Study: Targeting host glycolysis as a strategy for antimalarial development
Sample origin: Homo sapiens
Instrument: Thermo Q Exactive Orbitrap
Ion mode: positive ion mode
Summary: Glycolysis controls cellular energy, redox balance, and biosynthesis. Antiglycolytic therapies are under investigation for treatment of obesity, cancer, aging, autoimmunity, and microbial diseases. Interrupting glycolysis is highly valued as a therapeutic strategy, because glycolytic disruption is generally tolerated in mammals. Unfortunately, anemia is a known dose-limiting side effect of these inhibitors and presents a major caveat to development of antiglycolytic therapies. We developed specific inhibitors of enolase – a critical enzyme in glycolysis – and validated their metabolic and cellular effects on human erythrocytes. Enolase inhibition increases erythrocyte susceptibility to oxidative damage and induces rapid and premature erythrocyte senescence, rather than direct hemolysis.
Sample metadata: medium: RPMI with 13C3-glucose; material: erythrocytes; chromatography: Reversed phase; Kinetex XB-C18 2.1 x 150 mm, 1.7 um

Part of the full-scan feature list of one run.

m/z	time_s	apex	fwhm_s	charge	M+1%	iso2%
239.106	5	4.8e4	11	-	-	-
229.216	7	7.1e4	19	-	-	-
157.061	7	5.6e4	8	-	-	-
175.942	7	4.9e4	5	-	-	-
126.092	8	5.2e4	14	-	-	-
148.116	8	4.7e4	6	-	-	-
142.098	9	4.9e4	5	-	-	-
225.185	9	4.6e4	5	-	-	-
131.123	11	6.6e4	4	-	-	-
140.045	11	5.5e4	5	-	-	-
186.113	11	5.3e4	7	-	-	-
192.160	11	5.0e4	6	-	-	-
182.093	11	6.0e4	8	-	-	-
223.169	12	5.6e4	10	-	-	-
131.123	14	6.6e4	4	-	-	-
211.206	14	5.4e4	5	-	-	-
165.128	15	5.2e4	9	-	-	-
116.079	16	5.1e4	5	-	-	-
185.129	16	4.9e4	5	-	-	-
172.097	16	6.3e4	16	-	-	-
174.113	16	5.9e4	8	-	-	-
142.098	16	5.4e4	4	-	-	-
134.060	16	4.9e4	13	-	-	-
159.964	17	5.4e4	5	-	-	-
86.033	18	5.8e4	7	-	-	-
225.185	18	5.0e4	5	-	-	-
100.015	18	5.1e4	5	-	-	-
181.097	18	5.1e4	3	-	-	-
223.169	19	5.8e4	8	-	-	-
148.116	19	5.4e4	14	-	-	-
111.040	19	5.4e4	5	-	-	-
97.077	20	5.6e4	15	-	-	-
189.066	20	6.0e4	16	-	-	-
104.108	20	5.1e4	5	-	-	-
204.967	21	6.1e4	12	-	-	-
170.081	22	5.6e4	12	-	-	-
188.128	22	5.4e4	12	-	-	-
157.086	22	5.8e4	14	-	-	-
181.951	22	5.4e4	13	-	-	-
168.066	22	5.2e4	5	-	-	-
327.008	22	5.1e4	11	-	-	-
201.008	23	5.2e4	4	-	-	-
355.855	23	5.1e4	3	-	-	-
141.055	23	5.0e4	5	-	-	-
117.935	24	5.2e4	5	-	-	-
284.961	24	4.7e4	6	-	-	-
192.160	24	4.5e4	5	-	-	-
117.070	24	6.1e4	39	-	-	-
86.033	24	5.1e4	6	-	-	-
131.123	25	6.9e4	7	-	-	-
131.071	26	6.2e4	25	-	-	-
159.962	26	5.5e4	8	-	-	-
98.014	26	5.5e4	17	-	-	-
155.118	26	5.2e4	7	-	-	-
97.515	26	5.8e4	5	-	-	-
180.990	27	5.3e4	4	-	-	-
178.058	28	6.8e4	38	-	-	-
99.014	28	6.7e4	8	-	-	-
392.288	28	6.0e4	16	-	-	-
134.060	28	5.4e4	12	-	-	-
140.045	28	5.4e4	22	-	-	-
183.113	28	5.3e4	10	-	-	-
266.233	29	7.8e4	52	-	-	-
102.536	30	6.4e4	5	-	-	-
129.053	31	9.7e4	51	-	-	-
129.979	31	6.0e4	22	-	-	-
114.965	31	5.6e4	27	-	-	-
157.086	31	5.4e4	5	-	-	-
178.946	31	4.9e4	11	-	-	-
223.169	32	5.9e4	12	-	-	-
131.114	32	5.5e4	9	-	-	-
141.055	32	4.9e4	12	-	-	-
239.106	33	1.0e5	7	-	-	-
307.083	33	8.9e4	57	-	-	-
245.079	33	7.9e4	43	-	-	-
157.061	33	5.8e4	26	-	-	-
213.142	33	5.4e4	13	-	-	-
155.118	33	4.9e4	4	-	-	-
210.933	33	7.5e4	37	-	-	-
182.093	33	5.9e4	10	-	-	-
419.316	33	5.8e4	12	-	-	-
239.089	33	5.7e4	12	-	-	-
158.118	33	5.5e4	14	-	-	-
120.045	33	5.2e4	24	-	-	-
101.097	34	6.8e4	24	-	-	-
89.941	34	6.6e4	14	-	-	-
131.071	34	6.2e4	7	-	-	-
188.128	34	5.7e4	10	-	-	-
189.066	36	5.9e4	24	-	-	-
156.139	36	5.3e4	5	-	-	-
211.206	36	5.1e4	6	-	-	-
229.216	37	7.0e4	16	-	-	-
117.935	37	6.3e4	10	-	-	-
373.098	37	5.6e4	9	-	-	-
159.962	37	5.4e4	9	-	-	-
142.961	38	5.0e4	5	-	-	-
181.951	39	7.1e4	16	-	-	-
392.288	39	5.8e4	21	-	-	-
213.142	39	5.6e4	5	-	-	-
131.114	39	7.0e4	8	-	-	-
191.180	39	5.3e4	4	-	-	-
131.107	40	4.8e4	3	-	-	-
204.967	41	7.3e4	30	-	-	-
79.027	41	5.7e4	8	-	-	-
130.131	41	5.7e4	19	-	-	-
101.108	42	7.0e4	44	-	-	-
173.117	42	5.9e4	21	-	-	-
148.097	42	5.8e4	25	-	-	-
186.113	42	4.9e4	5	-	-	-
145.955	43	9.5e4	52	-	-	-
131.123	43	7.2e4	15	-	-	-
201.008	43	6.2e4	18	-	-	-
183.113	43	6.0e4	7	-	-	-
148.116	43	6.0e4	25	-	-	-
419.316	43	5.9e4	13	-	-	-
182.093	43	5.6e4	17	-	-	-
327.008	43	5.3e4	9	-	-	-
178.946	43	5.2e4	7	-	-	-
158.003	43	8.1e4	48	-	-	-
116.962	43	7.2e4	36	-	-	-
157.974	43	7.2e4	54	-	-	-
175.108	43	6.2e4	29	-	-	-
172.097	43	6.2e4	22	-	-	-
99.014	43	6.1e4	14	-	-	-
89.941	43	5.8e4	8	-	-	-
142.061	43	5.4e4	7	-	-	-
168.066	44	5.5e4	14	-	-	-
181.097	45	5.6e4	22	-	-	-
158.972	45	6.8e4	34	-	-	-
202.988	46	6.9e4	27	-	-	-
131.123	46	6.6e4	3	-	-	-
159.965	46	6.4e4	36	-	-	-
108.518	46	6.1e4	7	-	-	-
238.928	47	9.2e4	48	-	-	-
185.129	47	5.4e4	5	-	-	-
120.056	48	5.6e4	12	-	-	-
97.515	48	5.5e4	3	-	-	-
114.965	48	6.1e4	16	-	-	-
158.118	48	5.8e4	12	-	-	-
131.123	49	7.3e4	4	-	-	-
180.990	49	7.0e4	20	-	-	-
126.092	49	6.8e4	6	-	-	-
98.014	49	6.7e4	4	-	-	-
140.045	49	5.7e4	7	-	-	-
117.935	49	5.4e4	8	-	-	-
101.035	49	5.0e4	9	-	-	-
155.118	50	4.9e4	10	-	-	-
192.160	50	4.6e4	6	-	-	-
74.059	51	8.2e4	12	-	-	-
131.114	51	6.5e4	12	-	-	-
122.547	52	1.9e5	14	-	-	-
186.113	53	4.7e4	5	-	-	-
303.058	54	2.4e5	47	-	-	-
327.008	54	4.7e4	8	-	-	-
217.957	54	2.2e5	44	-	-	-
349.054	54	1.5e5	25	-	-	-
181.951	54	5.9e4	5	-	-	-
108.045	54	5.8e4	10	-	-	-
373.098	54	5.7e4	8	-	-	-
157.061	54	5.5e4	11	-	-	-
141.055	54	5.4e4	8	-	-	-
114.967	54	5.4e4	4	-	-	-
104.108	55	5.1e4	12	-	-	-
158.972	57	5.7e4	4	-	-	-
98.014	58	6.1e4	6	-	-	-
74.063	58	8.5e4	5	-	-	-
183.113	58	5.9e4	10	-	-	-
198.209	59	1.8e5	5	-	-	-
102.116	60	2.5e5	7	-	-	-
108.558	60	2.0e5	4	-	-	-
156.975	60	1.2e5	3	-	-	-
185.984	60	1.1e5	49	-	-	-
168.026	61	2.5e5	4	-	-	-
143.078	61	2.4e5	5	-	-	-
184.970	61	2.3e5	5	-	-	-
227.945	61	1.3e5	3	-	-	-
161.012	61	1.2e5	5	-	-	-
181.988	61	9.8e4	3	-	-	-
92.026	62	2.6e5	5	-	-	-
95.546	62	2.6e5	6	-	-	-
85.029	62	2.4e5	4	-	-	-
293.971	62	2.4e5	3	-	-	-
122.060	62	2.4e5	4	-	-	-
120.981	62	2.2e5	6	-	-	-
277.026	62	2.2e5	3	-	-	-
249.926	62	2.1e5	3	-	-	-
91.028	62	2.0e5	7	-	-	-
200.041	62	2.0e5	9	-	-	-
171.044	62	1.9e5	4	-	-	-
89.546	62	1.9e5	5	-	-	-
175.045	62	1.9e5	3	-	-	-
193.082	62	1.8e5	5	-	-	-
204.051	62	1.8e5	3	-	-	-
249.100	62	1.7e5	3	-	-	-
221.931	62	1.7e5	3	-	-	-
79.520	62	1.7e5	6	-	-	-
286.026	62	1.7e5	3	-	-	-
65.012	62	1.7e5	3	-	-	-
101.532	62	1.6e5	5	-	-	-
138.028	62	1.6e5	3	-	-	-
